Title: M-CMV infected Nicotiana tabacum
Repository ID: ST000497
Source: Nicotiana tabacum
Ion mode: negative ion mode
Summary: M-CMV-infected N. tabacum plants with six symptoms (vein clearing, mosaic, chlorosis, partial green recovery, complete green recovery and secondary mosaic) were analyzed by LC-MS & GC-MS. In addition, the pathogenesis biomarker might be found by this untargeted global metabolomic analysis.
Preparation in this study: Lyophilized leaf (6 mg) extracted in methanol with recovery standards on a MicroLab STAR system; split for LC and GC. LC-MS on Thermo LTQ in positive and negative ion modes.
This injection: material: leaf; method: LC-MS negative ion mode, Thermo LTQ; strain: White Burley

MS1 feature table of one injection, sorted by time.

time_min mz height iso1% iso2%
2.02 398.2 7.1e2 - -
2.02 275.0 1.2e3 - -
2.02 433.2 8.6e2 41 -
2.02 359.2 7.1e2 - -
2.03 403.2 2.0e3 - -
2.03 345.2 2.0e3 23 -
2.03 178.3 1.3e3 - -
2.03 436.3 1.1e3 47 -
2.04 251.1 1.6e3 - -
2.05 372.1 8.1e2 - -
2.05 287.1 7.4e2 - -
2.05 363.1 5.8e2 - -
2.06 489.1 2.2e3 19 -
2.06 319.4 7.5e2 - -
2.06 487.2 6.6e2 - -
2.06 488.5 5.1e2 - -
2.07 382.2 1.6e3 - -
2.07 504.2 1.5e3 37 -
2.07 407.3 1.5e3 32 -
2.07 454.0 1.4e3 - -
2.07 86.5 1.3e3 - -
2.07 234.1 1.1e3 - -
2.07 410.1 6.5e2 - -
2.07 769.4 5.7e2 - -
2.07 409.5 5.5e2 - -
2.07 216.1 5.4e2 - -
2.07 499.2 1.4e3 30 -
2.07 449.1 1.2e3 - -
2.07 156.1 7.2e2 - -
2.08 411.2 8.0e2 - -
2.09 526.2 9.8e2 41 -
2.09 273.0 5.1e2 - -
2.10 206.2 9.0e2 - -
2.10 339.1 7.3e2 - -
2.10 402.2 6.2e2 - -
2.11 289.2 1.6e3 - -
2.11 359.2 7.7e2 - -
2.11 259.1 7.3e2 - -
2.11 387.2 6.9e2 - -
2.12 182.0 3.3e3 - -
2.12 278.5 5.9e2 - -
2.13 315.2 1.3e3 - -
2.13 837.1 5.9e2 - -
2.13 111.2 1.6e3 - -
2.13 238.1 5.4e2 - -
2.14 471.1 1.1e3 - -
2.14 726.3 1.0e3 45 -
2.14 367.2 8.7e2 - -
2.14 595.3 8.3e2 - -
2.14 317.8 7.5e2 - -
2.14 509.1 7.0e2 51 -
2.14 472.2 6.9e2 - -
2.15 313.1 1.2e3 - -
2.15 349.2 7.9e2 - -
2.15 376.2 7.0e2 - -
2.15 896.3 5.4e2 - -
2.15 306.2 5.2e2 - -
2.16 308.0 3.0e3 22 12
2.16 248.1 1.7e3 - -
2.16 230.1 1.6e3 - -
2.16 331.2 1.3e3 - -
2.16 322.0 1.1e3 - -
2.16 263.2 9.9e2 - -
2.16 383.3 9.2e2 - -
2.16 525.3 8.8e2 - -
2.16 370.0 8.3e2 - -
2.16 264.1 8.2e2 - -
2.16 530.3 7.7e2 - -
2.16 267.9 7.3e2 - -
2.16 240.1 7.1e2 - -
2.16 369.2 6.9e2 - -
2.16 491.3 6.5e2 - -
2.16 262.2 5.7e2 - -
2.16 522.2 5.3e2 - -
2.16 201.3 3.3e3 16 -
2.16 624.5 2.9e3 - -
2.16 244.2 2.8e3 - -
2.16 663.5 2.6e3 - -
2.16 414.4 2.2e3 - -
2.16 859.4 2.0e3 - -
2.16 623.4 1.8e3 - -
2.16 499.3 1.8e3 - -
2.16 246.1 1.8e3 - -
2.16 191.2 1.6e3 - -
2.16 307.2 1.4e3 - -
2.16 266.1 1.2e3 - -
2.16 872.7 1.2e3 - -
2.16 382.3 1.1e3 - -
2.16 767.2 1.1e3 52 30
2.16 258.2 1.1e3 - -
2.16 939.4 1.0e3 - -
2.16 652.5 1.0e3 - -
2.16 446.3 1.0e3 - -
2.16 395.3 9.6e2 - -
2.16 503.2 9.3e2 43 -
2.16 518.1 9.3e2 - -
2.16 879.5 8.1e2 47 -
2.16 330.3 7.4e2 - -
2.16 620.5 5.8e2 - -
2.16 320.4 5.6e2 - -
